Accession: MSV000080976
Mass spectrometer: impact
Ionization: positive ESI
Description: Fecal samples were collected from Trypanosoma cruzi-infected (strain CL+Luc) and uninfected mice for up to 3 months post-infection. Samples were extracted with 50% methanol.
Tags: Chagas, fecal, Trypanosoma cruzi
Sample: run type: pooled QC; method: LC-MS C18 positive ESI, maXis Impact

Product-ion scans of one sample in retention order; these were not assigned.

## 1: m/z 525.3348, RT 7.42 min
104.113 9
131.077 3
184.077 36
185.084 3
341.303 6
489.825 3
496.336 11
496.831 3
506.352 4
525.336 100

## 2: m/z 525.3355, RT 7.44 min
86.103 3
104.111 3
125.005 2
184.078 29
185.079 3
331.179 3
341.307 3
455.335 2
489.329 3
496.333 5
525.336 100

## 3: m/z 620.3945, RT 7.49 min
103.080 3
117.095 6
131.074 21
353.202 5
371.215 3
540.005 7
558.005 3
584.387 25
584.889 15
585.392 6
617.433 3
620.394 100

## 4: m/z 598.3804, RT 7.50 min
117.096 2
131.074 9
155.039 2
230.122 3
247.161 2
562.373 21
562.875 13
563.369 6
563.873 2
598.380 100

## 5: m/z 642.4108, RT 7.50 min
103.081 3
117.094 4
131.075 5
165.095 12
175.137 4
469.367 16
470.375 5
606.405 6
606.902 3
613.891 2
642.408 100

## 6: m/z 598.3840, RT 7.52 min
117.096 2
131.073 6
337.255 2
361.181 2
562.370 14
562.870 6
563.374 4
598.381 100

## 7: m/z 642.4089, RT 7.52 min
117.095 3
131.074 3
157.105 2
165.095 9
175.136 4
233.178 3
469.366 9
470.369 3
606.390 4
606.912 4
642.409 100

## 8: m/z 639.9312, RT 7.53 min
117.094 50
131.074 43
165.099 59
175.138 55
606.392 63
606.903 52
613.407 33
614.403 28
636.424 100
636.915 27

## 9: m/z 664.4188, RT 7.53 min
117.096 5
131.076 5
133.092 4
635.419 4
662.452 3
664.420 100

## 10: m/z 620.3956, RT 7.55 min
103.042 2
117.094 4
131.074 2
165.092 2
175.137 2
186.126 2
371.248 1
539.954 2
540.005 2
579.337 2
584.382 2
584.884 2
591.389 4
591.892 2
620.396 100

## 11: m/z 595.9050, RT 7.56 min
99.088 59
108.092 30
117.095 100
131.076 39
147.120 32
157.108 57
175.138 66
193.072 30
233.178 59
361.180 32
419.225 63
477.262 42
525.338 30
562.376 35
562.888 30
569.379 33
569.884 34
593.358 31

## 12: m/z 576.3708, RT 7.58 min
117.096 4
175.139 2
226.085 1
233.179 1
276.071 3
313.205 2
317.158 2
375.198 1
491.280 2
540.351 2
541.351 1
547.369 3
547.870 2
573.331 1
576.370 100

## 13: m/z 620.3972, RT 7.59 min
117.093 2
163.099 2
165.094 7
175.138 2
405.214 2
463.253 2
521.294 3
540.011 3
591.397 2
617.360 2
620.395 100

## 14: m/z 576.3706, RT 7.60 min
103.042 2
117.094 2
133.067 1
175.135 1
214.089 1
233.178 1
255.159 1
313.202 1
317.160 2
331.215 1
375.200 3
433.248 2
491.283 2
540.354 2
540.854 2
547.363 2
550.341 1
576.369 100

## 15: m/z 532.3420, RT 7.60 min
131.074 9
496.330 65
496.837 36
497.335 9
532.342 100

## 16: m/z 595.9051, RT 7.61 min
117.094 100
175.138 97
233.182 79
303.146 55
361.184 55
569.388 85
592.908 86
593.344 53

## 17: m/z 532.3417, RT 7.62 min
131.075 9
496.333 51
496.834 28
497.334 6
532.343 100

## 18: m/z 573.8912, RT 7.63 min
87.050 84
99.083 70
117.096 62
175.141 80
433.240 90
491.284 81
547.354 82
549.331 100
570.888 61

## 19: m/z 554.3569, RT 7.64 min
117.096 3
175.136 3
525.352 5
554.357 100

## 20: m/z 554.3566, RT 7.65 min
117.062 2
117.097 4
331.175 2
389.215 2
525.354 6
525.853 3
554.355 100

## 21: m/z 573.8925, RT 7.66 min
175.137 100

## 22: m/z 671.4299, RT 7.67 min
131.074 11
189.116 4
635.420 14
635.921 10
636.424 5
668.412 4
671.429 100

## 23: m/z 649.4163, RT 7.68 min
103.081 6
131.076 19
613.408 25
613.905 13
614.406 5
647.447 5
649.418 100

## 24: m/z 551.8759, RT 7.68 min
389.201 45
525.363 100
525.853 58

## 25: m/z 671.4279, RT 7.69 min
131.075 23
635.416 16
635.909 9
636.929 5
671.429 100

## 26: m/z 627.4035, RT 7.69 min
131.076 19
175.138 7
591.390 18
591.893 10
624.378 5
627.400 100

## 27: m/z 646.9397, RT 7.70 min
103.081 53
117.096 60
131.074 83
133.090 35
613.399 94
613.920 100
645.423 31

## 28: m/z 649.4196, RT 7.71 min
117.097 5
131.075 14
175.137 4
405.206 3
613.409 16
613.907 5
614.407 4
646.473 4
649.417 100

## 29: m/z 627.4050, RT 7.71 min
103.082 4
115.079 3
131.078 8
591.389 12
591.896 10
627.404 100

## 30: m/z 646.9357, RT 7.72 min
87.048 56
103.080 50
175.138 48
347.173 45
613.409 100
613.907 99

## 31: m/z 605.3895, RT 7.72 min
103.081 6
115.082 4
131.075 12
165.096 8
175.144 4
569.380 27
569.876 14
570.379 6
603.404 7
605.393 100

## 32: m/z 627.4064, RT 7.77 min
87.051 1
103.043 1
117.097 4
157.127 2
175.135 2
233.180 1
303.146 1
313.196 1
361.187 2
371.242 1
419.226 2
429.281 1
477.271 3
535.311 1
591.395 1
593.351 1
598.396 3
627.403 100

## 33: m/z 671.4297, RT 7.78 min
59.059 2
87.050 3
117.095 8
175.139 5
333.152 4
348.288 3
391.199 3
425.507 3
449.237 3
507.276 3
623.349 3
669.400 3
671.432 100

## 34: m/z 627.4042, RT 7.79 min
87.051 2
103.044 2
117.097 5
157.106 1
175.135 2
331.210 1
361.192 2
389.248 2
419.227 2
477.271 2
535.305 1
536.318 1
591.390 1
593.352 2
598.401 2
598.897 2
625.406 1
627.405 100

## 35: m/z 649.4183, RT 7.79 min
103.046 2
115.078 2
117.096 5
175.139 2
255.159 2
331.216 2
347.171 3
389.254 2
405.217 3
463.256 2
471.379 5
472.387 2
579.342 3
620.420 2
621.423 2
637.379 3
647.433 3
649.417 100

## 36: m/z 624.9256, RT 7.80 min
99.086 6
103.045 9
117.096 28
118.098 6
157.128 8
175.138 14
303.147 9
361.188 7
419.229 12
477.273 7
477.994 6
535.312 9
540.007 13
591.392 6
598.402 9
621.934 5
622.031 100
623.029 18

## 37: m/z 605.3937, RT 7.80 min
99.087 1
103.045 2
115.081 1
117.095 4
157.126 2
165.096 11
166.099 1
175.140 1
375.199 1
431.389 1
433.248 2
447.295 1
491.287 2
569.372 1
576.389 2
576.894 1
603.393 2
605.391 100

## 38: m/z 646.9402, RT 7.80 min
108.091 23
115.079 26
117.095 58
165.091 26
175.136 58
347.175 24
471.383 94
472.385 40
620.915 34
643.427 100
643.927 59
644.427 33
645.394 29

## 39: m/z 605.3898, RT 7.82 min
87.050 1
103.044 2
111.121 1
117.095 4
165.095 8
175.138 4
233.179 1
255.164 2
317.160 1
331.210 2
375.203 2
389.251 2
433.244 1
471.345 1
491.286 2
576.388 2
576.891 2
605.390 100

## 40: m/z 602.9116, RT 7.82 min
99.087 63
103.044 74
115.083 31
117.096 74
165.095 100
175.136 73
233.176 41
317.158 35
375.203 48
433.237 41
447.291 33
492.283 32
576.385 50
576.886 71

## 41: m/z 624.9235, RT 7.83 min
175.138 10
361.182 7
540.006 10
598.400 7
621.420 17
621.924 9
622.029 100
623.046 16

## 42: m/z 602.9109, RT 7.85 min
103.040 59
117.095 95
165.096 67
233.181 100
255.157 67
317.158 58
375.206 83
576.394 58
576.892 86

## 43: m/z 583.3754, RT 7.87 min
108.090 2
117.096 4
175.138 2
447.252 2
505.297 2
554.380 3
554.871 4
583.377 100

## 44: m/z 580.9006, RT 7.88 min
117.060 31
117.096 61
175.137 59
331.226 30
389.215 57
448.260 31
554.373 100

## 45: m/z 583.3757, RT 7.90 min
117.096 3
175.139 3
331.213 2
389.220 3
447.260 2
505.299 3
554.382 4
554.870 2
563.343 2
583.376 100

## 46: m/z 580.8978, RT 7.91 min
87.050 40
117.060 36
117.093 38
389.218 55
390.220 29
447.260 32
505.295 49
554.372 100
554.883 61
563.348 32

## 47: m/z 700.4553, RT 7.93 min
87.054 2
99.086 4
103.046 2
108.092 2
117.097 3
131.071 2
157.106 2
175.137 4
233.181 3
333.153 2
389.252 4
447.297 2
671.445 2
700.450 100

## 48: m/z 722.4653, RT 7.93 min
108.093 3
117.096 8
175.137 7
233.178 6
313.198 2
722.463 100

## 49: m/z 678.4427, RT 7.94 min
117.095 4
131.076 2
175.137 4
313.203 2
389.257 2
637.373 2
642.435 3
676.406 2
678.438 100

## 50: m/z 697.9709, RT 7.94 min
99.087 48
103.044 38
117.095 100
131.074 63
133.094 31
175.138 75
331.211 28
391.196 40
565.322 37
623.359 33
671.446 27
681.411 50
682.394 28
694.464 54
695.464 28

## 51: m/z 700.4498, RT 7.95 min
99.085 1
103.045 2
117.096 8
175.137 3
186.129 3
255.162 2
333.152 2
371.250 2
391.195 4
447.291 1
449.236 2
507.276 3
565.321 2
623.357 2
671.453 2
671.956 1
681.402 3
700.450 100

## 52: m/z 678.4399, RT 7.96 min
81.037 2
99.086 3
117.096 8
147.069 1
175.136 4
186.129 2
233.184 2
389.254 2
405.212 1
463.251 2
505.333 2
521.298 2
579.340 3
637.383 2
649.430 3
649.928 1
678.436 100

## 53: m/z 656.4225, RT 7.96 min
81.038 2
103.045 2
117.096 3
157.113 2
175.138 4
313.208 1
419.227 2
477.271 2
656.423 100

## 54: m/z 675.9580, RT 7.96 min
87.051 23
99.087 28
115.080 26
117.096 100
118.097 23
133.093 36
175.137 61
186.129 43
233.176 76
347.169 38
389.252 27
405.207 30
463.255 23
521.293 27
637.368 24
649.423 28
672.450 25
672.926 31

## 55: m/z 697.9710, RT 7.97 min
87.050 21
99.085 28
103.044 34
117.096 62
175.137 80
275.112 24
367.192 21
391.195 21
623.366 22
671.450 21
671.947 21
681.403 39
693.957 25
694.463 100
694.965 66
695.472 36

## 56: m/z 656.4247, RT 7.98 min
103.044 2
108.089 2
115.080 2
117.096 6
157.107 2
175.137 4
255.161 1
361.184 3
389.252 2
419.230 1
477.268 2
535.307 1
536.314 1
593.350 1
627.421 3
627.923 1
651.397 1
656.423 100

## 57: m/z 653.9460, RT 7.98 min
87.050 34
103.045 35
108.091 33
117.096 66
157.106 18
157.129 28
175.137 100
233.178 50
313.204 20
361.187 46
389.249 24
419.226 49
477.261 28
535.308 19
593.340 25
620.417 25
627.425 42
651.393 41

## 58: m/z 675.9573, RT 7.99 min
87.051 29
99.087 35
115.079 26
117.094 59
131.075 35
175.135 100
233.174 33
234.179 24
313.203 32
405.213 36
463.250 32
521.301 44
637.382 26
638.385 27
649.440 24
649.936 38
671.949 24
672.450 75

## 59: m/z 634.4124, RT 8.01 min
103.044 2
117.096 5
157.126 1
161.087 2
175.136 2
233.175 2
313.206 2
371.245 1
375.206 2
389.255 2
433.242 3
447.295 2
491.279 3
549.315 1
605.418 2
605.906 2
632.454 2
634.411 100

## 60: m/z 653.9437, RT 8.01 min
117.096 100
133.090 31
157.113 44
175.136 43
176.142 34
177.123 27
186.128 35
233.181 60
361.185 34
389.253 66
477.273 26
535.301 26
593.357 74
627.420 64
650.432 62
650.934 27
651.384 65
652.396 46
